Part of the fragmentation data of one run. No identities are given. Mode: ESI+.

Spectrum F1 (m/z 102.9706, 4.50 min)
mz,intensity
82.017,32
84.961,999
88.021,190
91.028,200
92.024,237
92.060,51
97.031,577
102.970,417

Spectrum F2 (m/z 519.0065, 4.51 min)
mz,intensity
143.107,106
285.019,152
354.859,134
371.113,111
371.312,102
417.377,163
418.876,135
450.153,120
465.665,111
466.140,135
480.493,105
486.461,183
498.489,427
502.284,112
503.327,161
507.497,999
516.489,178
517.286,342

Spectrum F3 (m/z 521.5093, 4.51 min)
mz,intensity
209.897,240
241.903,170
316.664,171
318.675,211
330.958,173
421.211,175
438.350,171
454.960,199
455.513,216
468.332,199
498.496,362
498.994,191
507.502,961
507.999,474
508.499,232
509.515,217
516.492,173
519.328,999

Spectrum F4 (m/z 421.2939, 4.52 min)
mz,intensity
115.108,33
264.837,32
268.814,41
293.131,41
314.857,37
322.104,40
361.244,40
371.892,41
389.860,53
393.331,37
400.874,32
401.218,37
403.288,64
404.284,60
407.898,37
419.234,95
419.280,152
421.292,999

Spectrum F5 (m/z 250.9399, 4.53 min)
mz,intensity
116.056,137
164.924,99
172.968,128
184.940,116
198.921,130
216.944,235
216.965,101
221.097,120
230.927,289
231.927,99
232.928,282
234.954,999
238.924,107
239.107,116
241.147,104
244.109,99
248.941,130
250.938,807

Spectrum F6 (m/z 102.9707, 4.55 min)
mz,intensity
79.019,428
84.962,999
88.022,424
92.980,40
97.029,314
102.970,924

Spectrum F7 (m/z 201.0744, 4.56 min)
mz,intensity
158.923,24
159.969,111
180.105,128
181.960,68
182.979,152
201.073,999

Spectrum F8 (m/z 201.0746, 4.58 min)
mz,intensity
138.969,184
176.976,458
182.979,202
183.100,129
189.076,38
192.961,236
201.072,999

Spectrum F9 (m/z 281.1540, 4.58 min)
mz,intensity
145.067,906
155.035,711
156.037,956
182.833,669
193.946,999
233.924,869
235.129,661
240.119,791
240.925,676
243.896,791
248.968,683
253.927,690
258.905,711
265.079,719
269.062,949
269.920,704
271.933,669
279.153,690

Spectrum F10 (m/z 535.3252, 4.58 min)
mz,intensity
123.048,200
130.930,188
189.127,178
253.911,188
271.923,349
287.356,211
324.845,221
337.094,192
349.222,207
400.724,200
419.242,255
433.255,200
439.857,192
459.272,220
516.264,194
533.262,269
533.310,624
535.319,999

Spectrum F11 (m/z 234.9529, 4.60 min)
mz,intensity
165.021,492
178.123,522
183.067,447
185.060,696
188.985,136
191.943,991
193.957,999
198.937,325
211.948,189
213.997,129
216.022,621
216.918,666
217.034,734
217.094,621
222.094,212
228.091,847
230.933,537

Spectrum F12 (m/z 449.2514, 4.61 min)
mz,intensity
104.039,196
113.067,190
193.121,154
219.884,232
229.062,154
232.068,173
245.071,173
280.921,185
339.064,160
369.367,186
384.652,217
403.291,158
428.852,164
433.267,179
436.324,160
446.858,255
447.287,240
449.255,999

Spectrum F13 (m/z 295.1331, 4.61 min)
mz,intensity
99.049,736
122.104,518
125.095,601
158.047,819
183.171,518
191.104,767
203.055,609
211.070,999
214.910,518
218.077,534
251.917,571
263.076,684
267.919,571
276.942,639
277.249,631
285.147,721
293.201,571
295.133,961

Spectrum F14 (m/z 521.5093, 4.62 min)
mz,intensity
174.035,103
185.146,108
194.090,115
247.935,123
281.075,99
314.881,111
323.176,121
347.174,99
390.148,108
402.790,102
417.835,110
432.168,99
497.302,111
498.486,337
498.982,160
507.496,999
507.991,283
519.326,615

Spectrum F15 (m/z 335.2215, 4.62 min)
mz,intensity
159.099,67
161.015,81
177.090,67
191.000,78
209.046,74
223.850,111
235.130,98
245.072,99
248.114,66
251.092,124
255.835,114
264.152,72
274.183,86
308.914,119
310.899,74
326.040,84
333.207,199
335.218,999

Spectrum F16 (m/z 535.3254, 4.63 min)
mz,intensity
144.112,169
167.067,167
167.088,182
235.901,213
251.121,196
262.921,170
279.155,215
324.147,230
345.690,161
346.054,167
361.364,162
389.350,169
389.787,162
419.249,220
489.656,179
515.269,164
533.316,626
535.324,999

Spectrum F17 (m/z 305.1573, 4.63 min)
mz,intensity
107.084,125
137.059,133
145.064,101
160.054,104
176.052,105
189.034,95
233.904,105
242.102,101
245.065,101
258.942,118
268.937,109
282.128,95
284.169,106
286.935,96
288.919,100
289.169,152
303.131,128
305.156,999

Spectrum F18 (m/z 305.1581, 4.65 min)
mz,intensity
107.086,162
155.080,158
188.058,283
200.103,96
205.030,232
208.105,315
209.065,221
235.083,107
245.076,372
250.139,182
251.163,234
257.052,267
263.079,162
267.933,298
275.131,390
276.916,195
286.928,289
305.163,999

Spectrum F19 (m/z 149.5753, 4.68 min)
mz,intensity
88.012,295
97.994,260
113.961,88
119.988,260
121.030,285
121.081,172
138.021,999

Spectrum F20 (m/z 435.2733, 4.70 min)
mz,intensity
232.919,43
244.084,44
247.129,51
319.197,102
326.982,58
335.170,46
337.151,56
361.266,49
378.320,44
386.349,52
399.237,60
403.253,43
412.742,58
414.118,62
415.248,43
417.237,45
433.251,204
435.272,999

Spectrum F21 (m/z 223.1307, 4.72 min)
mz,intensity
101.095,31
150.023,157
159.969,218
173.924,170
177.048,111
181.086,159
182.053,112
189.159,36
199.994,128
205.123,145
217.967,126
223.130,999

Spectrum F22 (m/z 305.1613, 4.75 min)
mz,intensity
115.042,541
125.137,617
193.104,623
202.112,541
204.029,553
209.122,564
213.890,975
219.090,447
225.094,494
239.092,617
241.052,564
241.107,411
247.086,999
261.097,400
285.244,676
286.938,423
289.208,382
303.145,776

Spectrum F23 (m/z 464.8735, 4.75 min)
mz,intensity
137.100,573
224.096,317
254.159,337
275.168,445
287.174,317
296.839,317
312.835,392
332.864,342
356.817,568
374.828,367
428.857,326
429.860,320
446.855,999
447.864,331
448.354,406
462.489,328
463.261,479
463.293,412

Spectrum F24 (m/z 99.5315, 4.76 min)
mz,intensity
79.019,475
80.994,104
87.002,155
88.023,999
89.025,79
91.026,131
97.031,119

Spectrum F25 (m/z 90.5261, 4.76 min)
mz,intensity
85.338,72
88.022,999
88.790,48

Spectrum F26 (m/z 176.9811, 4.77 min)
mz,intensity
84.953,310
109.024,357
133.018,289
156.977,242
157.998,222
158.964,225
160.972,178
169.087,235
174.974,303
176.982,999

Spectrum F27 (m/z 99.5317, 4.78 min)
mz,intensity
88.023,475
97.006,173
97.029,999

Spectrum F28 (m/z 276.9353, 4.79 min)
mz,intensity
137.129,497
179.106,457
188.060,559
195.911,480
198.928,886
199.935,491
204.909,999
225.077,508
226.098,711
227.081,474
234.946,790
248.942,784
249.144,502
258.938,542
268.944,451
269.087,615
274.991,581
276.934,457

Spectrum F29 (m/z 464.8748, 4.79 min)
mz,intensity
260.152,203
285.359,198
368.891,200
378.187,222
379.899,214
392.828,269
410.840,523
421.246,209
427.186,207
428.850,536
429.862,200
434.354,238
446.860,418
448.851,296
462.291,301
463.229,438
463.276,690
464.873,999

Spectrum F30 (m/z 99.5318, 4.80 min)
mz,intensity
79.020,288
88.023,999
88.103,52
91.028,151
97.029,665

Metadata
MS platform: maXis
Study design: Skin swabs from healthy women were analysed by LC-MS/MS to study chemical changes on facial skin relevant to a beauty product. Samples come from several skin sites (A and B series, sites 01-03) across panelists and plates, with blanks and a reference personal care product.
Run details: method: C18 reverse phase, ESI positive, maXis; run type: blank
Dataset: Shiseido skin samples
Repository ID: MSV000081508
